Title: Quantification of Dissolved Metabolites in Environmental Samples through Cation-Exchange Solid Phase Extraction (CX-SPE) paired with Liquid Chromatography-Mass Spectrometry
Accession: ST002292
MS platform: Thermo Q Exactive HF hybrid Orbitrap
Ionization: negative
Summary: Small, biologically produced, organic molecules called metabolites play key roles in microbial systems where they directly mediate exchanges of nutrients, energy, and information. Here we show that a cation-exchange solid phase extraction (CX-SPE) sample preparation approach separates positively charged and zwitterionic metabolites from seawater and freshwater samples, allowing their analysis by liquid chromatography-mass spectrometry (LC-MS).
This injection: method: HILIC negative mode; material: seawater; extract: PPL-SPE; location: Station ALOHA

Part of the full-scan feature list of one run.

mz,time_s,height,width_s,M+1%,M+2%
367.104,456,3.8e4,37,-,-
210.932,457,1.7e5,52,-,-
61.027,457,6.3e4,18,-,-
100.960,457,5.0e4,7,-,-
378.146,458,5.8e4,108,-,-
190.056,458,4.2e4,8,-,-
198.078,458,2.6e5,4,-,-
97.040,458,2.6e5,4,-,-
149.046,458,2.5e5,7,-,-
172.062,458,2.3e5,4,-,-
225.089,458,2.2e5,4,-,-
184.062,458,2.1e5,6,-,-
84.019,458,2.1e5,5,-,-
111.019,458,2.1e5,4,-,-
161.046,458,2.1e5,4,-,-
119.024,458,2.0e5,4,-,-
216.089,458,2.0e5,4,-,-
113.035,458,1.9e5,4,-,-
201.078,458,1.9e5,7,-,-
160.051,458,1.8e5,4,-,-
178.062,458,1.8e5,5,-,-
152.046,458,1.8e5,4,-,-
72.992,458,1.7e5,13,-,-
94.040,458,1.7e5,5,-,-
104.024,458,1.6e5,5,-,-
140.046,458,1.5e5,5,-,-
178.073,458,1.4e5,4,-,-
127.050,458,1.4e5,4,-,-
146.035,458,1.4e5,4,-,-
110.071,458,1.3e5,4,-,-
139.051,458,1.3e5,4,-,-
203.093,458,1.3e5,4,-,-
191.094,458,1.2e5,4,-,-
174.067,458,1.2e5,4,-,-
228.089,458,1.2e5,5,-,-
151.062,458,1.2e5,4,-,-
164.082,458,1.2e5,4,-,-
204.089,458,1.2e5,7,-,-
201.089,458,1.1e5,4,-,-
215.105,458,1.1e5,5,-,-
174.078,458,1.1e5,7,-,-
126.066,458,1.1e5,5,-,-
158.072,458,1.1e5,5,-,-
110.043,458,1.1e5,7,-,-
126.030,458,1.1e5,5,-,-
254.116,458,1.1e5,7,-,-
94.004,458,1.1e5,7,-,-
99.055,458,1.1e5,6,-,-
158.046,458,1.1e5,5,-,-
138.030,458,1.1e5,11,-,-
193.073,458,1.0e5,4,-,-
255.100,458,1.0e5,6,-,-
112.040,458,1.0e5,6,-,-
109.051,458,1.0e5,4,-,-
192.089,458,1.0e5,4,-,-
230.105,458,1.0e5,4,-,-
191.057,458,1.0e5,11,-,-
243.100,458,1.0e5,8,-,-
176.082,458,9.7e4,5,-,-
149.083,458,9.7e4,4,-,-
217.073,458,9.6e4,5,-,-
137.046,458,9.1e4,5,-,-
241.084,458,9.1e4,7,-,-
98.035,458,8.9e4,10,-,-
88.003,458,8.9e4,7,-,-
218.068,458,8.6e4,4,-,-
227.105,458,8.0e4,7,-,-
199.073,458,7.9e4,10,-,-
115.050,458,7.9e4,4,-,-
219.088,458,7.9e4,6,-,-
229.084,458,7.6e4,7,-,-
112.051,458,7.6e4,7,-,-
117.045,458,7.3e4,7,-,-
139.062,458,7.1e4,4,-,-
220.084,458,7.1e4,8,-,-
168.078,458,7.0e4,6,-,-
87.019,458,6.8e4,6,-,-
119.048,458,6.8e4,9,-,-
172.051,458,6.6e4,10,-,-
218.105,458,6.5e4,8,-,-
244.084,458,6.5e4,7,-,-
257.116,458,6.4e4,6,-,-
200.057,458,6.3e4,16,-,-
226.073,458,6.3e4,5,-,-
165.041,458,5.9e4,22,-,-
203.057,458,5.7e4,22,-,-
180.078,458,5.7e4,8,-,-
172.070,458,5.6e4,10,-,-
137.071,458,5.5e4,8,-,-
176.046,458,5.4e4,38,-,-
187.073,458,5.0e4,15,-,-
153.030,458,5.0e4,10,-,-
223.074,458,5.0e4,10,-,-
182.058,458,4.8e4,42,-,-
155.035,458,4.7e4,13,-,-
231.088,458,4.6e4,30,-,-
206.068,458,4.6e4,9,-,-
221.068,458,4.3e4,9,-,-
283.095,458,4.3e4,10,-,-
93.017,458,4.2e4,14,-,-
204.053,458,4.2e4,10,-,-
240.101,458,4.0e4,9,-,-
167.053,459,1.6e5,22,-,-
212.019,460,5.4e4,21,-,-
250.037,461,1.9e5,299,-,-
355.099,461,1.2e5,296,-,-
252.101,461,6.0e4,10,-,-
254.104,461,4.6e4,10,-,-
118.050,462,4.5e4,31,-,-
76.003,462,4.5e4,18,-,-
419.187,462,3.9e4,48,-,-
61.018,463,1.1e5,7,-,-
310.903,463,5.4e4,23,-,-
136.991,465,7.1e4,85,-,-
157.011,465,5.0e4,29,-,-
228.932,465,4.0e4,26,-,-
174.962,466,4.7e4,20,-,-
221.155,466,4.1e4,20,-,-
196.056,466,4.0e4,5,-,-
227.299,466,3.9e4,6,-,-
268.902,466,3.9e4,19,-,-
348.870,467,4.5e4,21,-,-
61.998,468,6.4e4,10,-,-
194.906,468,5.5e4,100,-,-
265.149,468,4.0e4,33,-,-
259.937,468,4.0e4,14,-,-
146.965,469,6.6e4,27,-,-
173.957,470,2.2e5,73,-,-
286.913,470,1.9e5,26,-,-
116.934,470,1.3e5,81,-,-
235.954,470,1.1e5,26,-,-
288.910,470,9.7e4,33,-,-
341.125,470,4.4e4,111,-,-
164.035,471,7.1e4,56,-,-
313.932,471,6.1e4,63,-,-
258.922,471,4.2e4,30,-,-
162.960,472,6.1e4,70,-,-
136.936,472,4.7e4,50,-,-
174.954,473,1.6e5,38,-,-
272.019,473,1.5e5,80,-,-
125.899,473,4.9e4,18,-,-
383.136,473,4.2e4,45,-,-
233.924,475,5.6e4,55,-,-
197.020,475,4.3e4,19,-,-
227.303,475,3.8e4,21,-,-
371.220,476,9.1e4,10,-,-
156.944,476,7.2e4,61,-,-
209.934,476,4.8e4,33,-,-
166.014,476,4.3e4,30,-,-
239.093,476,4.0e4,22,-,-
292.892,476,3.9e4,24,-,-
234.922,476,3.9e4,40,-,-
185.105,477,5.2e4,10,-,-
155.946,478,1.2e5,24,-,-
107.037,478,6.3e4,13,-,-
187.073,478,4.0e4,9,-,-
94.040,478,4.0e4,14,-,-
76.003,479,4.0e4,11,-,-
93.045,480,7.0e4,16,-,-
96.969,480,5.1e4,90,-,-
114.935,481,2.5e5,76,-,-
79.956,481,2.1e5,34,-,-
346.873,481,6.6e4,45,-,-
212.016,481,4.6e4,17,-,-
471.944,482,4.3e4,15,-,-
320.841,482,4.1e4,8,-,-
229.003,482,3.8e4,12,-,-
61.018,483,9.4e4,6,-,-
322.839,483,7.9e4,12,-,-
178.815,483,6.2e4,12,-,-
116.959,483,4.0e4,21,-,-
196.025,483,3.7e4,26,-,-
163.896,484,6.2e4,6,-,-
165.894,484,4.8e4,7,-,-
228.070,484,3.8e4,26,-,-
167.053,485,1.2e5,8,-,-
257.734,485,6.9e4,7,-,-
134.972,485,5.6e4,38,-,-
381.120,485,4.8e4,18,-,-
259.732,486,7.0e4,9,-,-
61.028,486,5.0e4,17,-,-
255.088,486,4.3e4,23,-,-
91.039,486,4.2e4,93,-,-
255.736,486,4.0e4,6,-,-
200.094,487,1.2e5,6,-,-
94.997,487,5.7e4,63,-,-
219.088,487,3.9e4,7,-,-
111.055,488,2.2e5,20,-,-
167.053,488,1.2e5,4,-,-
210.078,488,1.0e5,11,-,-
410.837,488,8.6e4,7,-,-
120.019,488,7.8e4,10,-,-
408.840,488,7.8e4,7,-,-
133.059,488,7.6e4,19,-,-
64.000,488,7.2e4,416,-,-
199.074,488,6.5e4,22,-,-
78.973,488,4.7e4,17,-,-
252.101,488,4.6e4,23,-,-
193.073,488,4.0e4,12,-,-
161.046,489,1.3e5,9,-,-
116.024,489,1.3e5,13,-,-
174.078,489,8.1e4,16,-,-
334.857,489,6.8e4,7,-,-
227.302,489,5.4e4,7,-,-
314.849,490,5.6e4,5,-,-
61.006,490,3.8e4,13,-,-
116.034,490,3.8e4,7,-,-
267.963,491,8.5e4,27,-,-
281.249,491,6.9e4,16,-,-
147.019,492,4.8e4,90,-,-
157.086,492,4.2e4,7,-,-
84.008,493,9.6e4,93,-,-
158.035,493,4.3e4,23,-,-
162.030,493,4.2e4,25,-,-
215.068,493,4.0e4,24,-,-
159.030,493,3.9e4,29,-,-
102.055,493,1.4e5,125,-,-
101.035,493,4.8e4,16,-,-
302.683,493,4.7e4,9,-,-
108.045,493,4.1e4,16,-,-
108.019,494,2.0e5,6,-,-
220.767,494,1.3e5,26,-,-
94.913,494,1.1e5,19,-,-
69.008,494,1.0e5,17,-,-
158.047,494,9.0e4,9,-,-
98.035,494,8.0e4,13,-,-
76.987,494,7.8e4,20,-,-
76.003,494,7.7e4,7,-,-
160.062,494,7.5e4,22,-,-
226.761,494,5.7e4,26,-,-
240.992,494,5.6e4,22,-,-
304.681,494,5.4e4,26,-,-
188.094,494,5.4e4,7,-,-
393.914,494,4.7e4,16,-,-
189.066,494,4.4e4,18,-,-
205.073,494,4.3e4,8,-,-
360.872,495,2.7e5,18,-,-
61.027,495,7.1e4,20,-,-
61.998,495,6.9e4,21,-,-
212.018,495,6.1e4,40,-,-
144.975,495,6.0e4,74,-,-
61.017,496,2.0e5,21,-,-
61.036,496,8.5e4,63,-,-
227.300,496,7.5e4,26,-,-
127.039,496,4.1e4,7,-,-
80.930,497,1.1e5,8,-,-
269.961,497,9.3e4,31,-,-
169.053,497,6.0e4,30,-,-
367.141,497,5.6e4,12,-,-
211.912,497,4.4e4,9,-,-
244.987,497,4.3e4,8,-,-
285.099,498,6.6e4,16,-,-
157.012,498,5.4e4,33,-,-
325.130,498,5.1e4,7,-,-
140.985,498,4.8e4,61,-,-
269.104,498,4.5e4,9,-,-
394.819,498,4.2e4,8,-,-
68.024,498,4.0e4,10,-,-
122.035,499,2.3e5,17,-,-
178.844,499,1.2e5,18,-,-
120.908,499,1.1e5,15,-,-
94.963,499,6.2e4,35,-,-
137.046,499,5.6e4,18,-,-
158.035,499,4.9e4,7,-,-
313.094,499,4.8e4,37,-,-
365.125,499,4.6e4,22,-,-
369.120,499,4.4e4,28,-,-
162.840,500,2.1e5,18,-,-
80.011,500,2.0e5,209,-,-
167.053,500,1.4e5,13,-,-
96.911,500,1.3e5,13,-,-
297.099,500,6.8e4,28,-,-
215.056,500,6.8e4,18,-,-
176.904,500,6.7e4,19,-,-
174.067,500,5.9e4,7,-,-
329.125,500,5.8e4,21,-,-
96.969,500,4.5e4,9,-,-
232.084,500,4.0e4,13,-,-
309.099,500,3.9e4,9,-,-
166.094,500,3.8e4,44,-,-
392.820,501,1.3e5,21,-,-
78.904,501,1.1e5,14,-,-
374.869,501,6.7e4,9,-,-
283.629,501,5.1e4,54,-,-
158.844,502,2.0e5,19,-,-
307.678,502,7.7e4,27,-,-
376.867,502,6.5e4,12,-,-
306.679,502,4.3e4,17,-,-
176.046,502,4.0e4,21,-,-
169.849,503,1.4e5,30,-,-
356.859,503,5.2e4,10,-,-
255.882,504,1.7e5,34,-,-
299.686,504,1.6e5,24,-,-
80.903,504,1.4e5,22,-,-
180.842,504,1.3e5,16,-,-
78.931,504,1.1e5,22,-,-
390.822,504,7.6e4,27,-,-
174.906,504,7.6e4,22,-,-
81.105,504,6.3e4,23,-,-
146.054,504,6.1e4,16,-,-
61.002,505,2.4e5,13,-,-
253.884,505,1.5e5,35,-,-
78.905,505,1.2e5,20,-,-
256.879,505,1.1e5,34,-,-
118.910,505,8.8e4,24,-,-
80.728,506,7.5e4,19,-,-
79.100,506,6.0e4,22,-,-
100.960,506,3.9e4,10,-,-
224.763,506,2.2e5,30,-,-
61.115,506,2.1e5,14,-,-
238.994,506,6.3e4,9,-,-
212.877,506,4.8e4,43,-,-
80.930,507,8.5e4,10,-,-
171.847,507,6.1e4,29,-,-
211.277,507,4.8e4,45,-,-
167.053,508,1.4e5,9,-,-
395.135,508,5.2e4,7,-,-
461.131,508,5.1e4,11,-,-
167.851,509,1.0e5,31,-,-
61.027,509,7.1e4,19,-,-
473.284,509,4.5e4,18,-,-
258.922,509,4.0e4,23,-,-
218.068,510,4.5e4,11,-,-
131.043,510,3.9e4,18,-,-
410.838,513,1.0e5,10,-,-
151.051,513,4.8e4,9,-,-
408.840,514,8.7e4,10,-,-
314.850,514,7.2e4,8,-,-
61.004,514,4.3e4,40,-,-
176.817,514,4.3e4,16,-,-
227.297,514,3.9e4,12,-,-
214.081,515,2.0e5,50,-,-
259.732,515,8.8e4,11,-,-
212.133,515,5.5e4,68,-,-
256.087,516,2.7e5,103,9,-
168.058,516,1.2e5,199,-,-
166.957,516,6.4e4,27,-,-
312.852,516,5.7e4,11,-,-
148.113,516,4.0e4,44,-,-
257.734,517,9.9e4,13,-,-
78.973,517,5.6e4,26,-,-
378.146,517,4.3e4,37,-,-
180.812,518,3.7e4,11,-,-
79.956,519,2.0e5,33,-,-
165.894,519,6.6e4,9,-,-
178.815,519,6.5e4,17,-,-
152.035,519,6.3e4,58,-,-
163.896,519,6.2e4,8,-,-
61.010,519,5.6e4,30,-,-
110.071,519,4.4e4,33,-,-
322.839,519,4.1e4,11,-,-
405.189,519,3.9e4,21,-,-
136.877,519,3.7e4,14,-,-
116.959,520,4.3e4,41,-,-
66.009,520,2.6e5,6,-,-
78.973,520,5.1e4,45,-,-
171.102,520,4.2e4,38,-,-
232.084,520,3.7e4,18,-,-
167.053,521,1.4e5,31,-,-
135.030,521,7.3e4,8,-,-
115.029,521,5.9e4,29,-,-
339.905,521,5.3e4,38,-,-
177.041,521,4.5e4,19,-,-
218.105,521,4.4e4,9,-,-
255.100,521,4.3e4,13,-,-
184.109,521,4.2e4,42,-,-
139.975,521,4.0e4,30,-,-
230.068,521,4.0e4,10,-,-
61.017,522,2.3e5,9,-,-
100.960,522,3.9e4,22,-,-
194.940,523,7.6e4,27,-,-
94.963,523,5.3e4,63,-,-
164.035,523,4.9e4,28,-,-
132.039,523,3.8e4,10,-,-
241.084,523,3.8e4,25,-,-
112.014,523,3.8e4,17,-,-
122.967,524,1.8e5,45,-,-
393.120,524,4.4e4,12,-,-
61.001,525,2.4e5,9,-,-
153.039,525,1.1e5,11,-,-
116.928,526,7.4e4,25,-,-
174.962,526,4.5e4,24,-,-
355.099,527,7.0e4,27,-,-
146.965,527,6.4e4,10,-,-
134.972,527,5.6e4,46,-,-
118.050,527,4.1e4,26,-,-
155.946,528,1.3e5,21,-,-
76.003,528,4.7e4,5,-,-
235.954,529,1.1e5,20,-,-
169.052,529,5.1e4,33,-,-
198.954,529,4.0e4,16,-,-
174.954,530,2.1e5,22,-,-
111.055,530,1.8e5,48,-,-
313.932,530,7.6e4,16,-,-
188.939,530,6.5e4,30,-,-
194.906,530,5.8e4,24,-,-
143.071,530,4.8e4,42,-,-
121.029,531,1.9e5,61,-,-
312.012,531,6.7e4,25,-,-
162.960,531,6.5e4,27,-,-
